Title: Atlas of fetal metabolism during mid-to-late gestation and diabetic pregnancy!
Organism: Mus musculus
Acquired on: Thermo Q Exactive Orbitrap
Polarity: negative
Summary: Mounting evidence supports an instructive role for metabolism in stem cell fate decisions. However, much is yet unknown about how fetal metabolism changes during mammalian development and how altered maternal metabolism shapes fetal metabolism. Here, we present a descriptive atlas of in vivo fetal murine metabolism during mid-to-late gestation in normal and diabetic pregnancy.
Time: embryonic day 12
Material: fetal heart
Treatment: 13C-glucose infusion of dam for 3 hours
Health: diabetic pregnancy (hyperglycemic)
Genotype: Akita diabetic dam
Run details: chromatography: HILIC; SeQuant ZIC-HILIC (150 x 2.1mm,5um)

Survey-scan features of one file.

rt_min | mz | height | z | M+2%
25.18 | 184.9255 | 8.1e3 | - | -
25.24 | 183.0300 | 3.5e4 | - | -
25.30 | 392.0298 | 1.1e4 | - | -
25.36 | 166.0779 | 2.1e4 | - | -
25.36 | 118.9025 | 1.1e4 | - | -
25.36 | 105.9343 | 1.0e4 | - | -
25.36 | 275.0911 | 7.9e3 | - | -
25.36 | 97.0279 | 7.9e3 | - | -
25.42 | 182.9928 | 4.6e4 | - | -
25.48 | 79.9554 | 3.2e4 | - | -
25.48 | 167.0521 | 2.1e4 | - | -
25.54 | 166.0453 | 2.6e4 | - | -
25.54 | 199.1439 | 9.3e3 | - | -
25.54 | 225.1230 | 9.0e3 | - | -
25.54 | 253.1435 | 8.0e3 | - | -
25.60 | 182.9374 | 6.6e4 | - | -
25.60 | 182.8952 | 4.4e4 | - | -
25.60 | 244.1177 | 9.0e3 | - | -
25.66 | 184.9863 | 3.2e4 | - | -
25.66 | 166.0757 | 3.0e4 | - | -
25.66 | 155.0333 | 9.9e3 | - | -
25.66 | 99.0183 | 8.4e3 | - | -
25.83 | 95.0122 | 8.4e3 | - | -
25.89 | 182.9783 | 3.6e4 | - | -
25.89 | 166.0384 | 1.1e4 | - | -
25.89 | 187.1322 | 1.0e4 | - | -
25.89 | 184.9756 | 1.0e4 | - | -
25.89 | 211.1075 | 9.0e3 | - | -
25.89 | 166.0819 | 8.7e3 | - | -
25.89 | 110.0595 | 8.0e3 | - | -
25.89 | 166.0676 | 7.9e3 | - | -
25.95 | 166.0644 | 1.8e4 | - | -
25.95 | 184.9425 | 8.6e3 | - | -
26.01 | 182.9297 | 4.7e4 | - | -
26.01 | 182.9983 | 2.4e4 | - | -
26.01 | 184.9255 | 1.0e4 | - | -
26.07 | 136.0387 | 9.3e3 | - | -
26.07 | 105.0177 | 7.8e3 | - | -
26.13 | 238.1200 | 8.4e3 | - | -
26.25 | 194.1173 | 8.5e3 | - | -
26.25 | 444.1966 | 8.4e3 | - | -
26.30 | 182.9543 | 7.5e4 | - | -
26.30 | 184.9509 | 2.6e4 | - | -
26.30 | 182.9438 | 2.4e4 | - | -
26.42 | 167.0521 | 2.4e4 | - | -
26.48 | 292.1907 | 7.8e3 | - | -
26.59 | 225.0756 | 8.9e3 | - | -
26.59 | 95.0122 | 7.7e3 | - | -
26.71 | 181.0602 | 8.2e3 | - | -
26.76 | 166.0815 | 1.0e4 | - | -
26.83 | 166.0258 | 1.3e4 | - | -
26.83 | 221.0806 | 8.4e3 | - | -
26.83 | 221.1169 | 7.8e3 | - | -
26.83 | 420.1677 | 7.8e3 | - | -
26.89 | 183.0261 | 3.4e4 | - | -
26.89 | 167.0519 | 2.9e4 | - | -
26.94 | 166.0299 | 3.1e4 | - | -
26.94 | 115.0497 | 7.8e3 | - | -
27.06 | 79.9554 | 3.5e4 | - | -
27.12 | 94.9913 | 1.9e4 | - | -
27.23 | 167.0519 | 2.3e4 | - | -
27.35 | 184.8946 | 1.6e4 | - | -
27.35 | 165.9975 | 1.6e4 | - | -
27.46 | 166.0457 | 2.6e4 | - | -
27.52 | 94.9913 | 1.6e4 | - | -
27.57 | 83.0234 | 1.0e4 | - | -
27.57 | 231.0714 | 7.9e3 | - | -
27.69 | 183.0026 | 7.8e3 | - | -
27.75 | 182.9787 | 2.5e4 | - | -
